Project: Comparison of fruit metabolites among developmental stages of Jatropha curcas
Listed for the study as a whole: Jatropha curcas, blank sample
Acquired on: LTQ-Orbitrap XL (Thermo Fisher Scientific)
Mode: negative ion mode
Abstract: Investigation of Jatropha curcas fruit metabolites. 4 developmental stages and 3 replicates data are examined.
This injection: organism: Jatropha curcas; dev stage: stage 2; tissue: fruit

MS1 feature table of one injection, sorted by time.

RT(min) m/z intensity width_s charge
48.90 555.282 8.1e6 22 1
48.90 160.956 3.7e6 19 -
48.93 162.953 2.3e6 40 -
49.13 162.953 2.6e6 12 -
49.22 160.956 3.9e6 14 -
49.42 160.956 3.7e6 12 -
49.45 162.953 2.4e6 25 -
49.63 160.956 3.7e6 34 -
49.78 311.168 2.4e6 20 1
49.81 162.953 2.4e6 41 -
50.11 677.547 4.4e6 30 1
50.34 160.956 6.3e6 20 1
50.34 348.101 6.1e6 75 1
50.34 505.374 1.0e6 12 1
50.37 218.962 7.3e6 336 1
50.37 207.059 2.4e6 145 1
50.91 1178.427 1.8e6 612 -
51.24 160.956 3.6e6 47 -
51.24 162.953 2.4e6 18 -
51.27 311.168 2.9e6 25 -
52.63 160.956 3.8e6 42 -
52.63 1064.698 1.5e6 349 -
52.66 687.576 6.2e6 29 -
52.66 990.680 3.5e6 379 1
52.66 162.953 2.6e6 158 -
53.90 160.956 3.6e6 33 -
54.06 1065.701 1.1e6 349 -
55.45 160.956 4.3e6 45 -
55.45 162.953 2.9e6 153 -
55.45 751.566 2.1e6 388 1
55.45 861.540 2.1e6 307 1
55.45 935.558 1.1e6 269 1
55.72 160.956 3.3e6 9 -
56.33 160.956 3.6e6 47 -
56.66 160.956 3.4e6 11 -
56.91 761.594 5.9e6 7 1
56.91 688.579 4.3e6 7 1
56.91 715.589 2.2e6 5 1
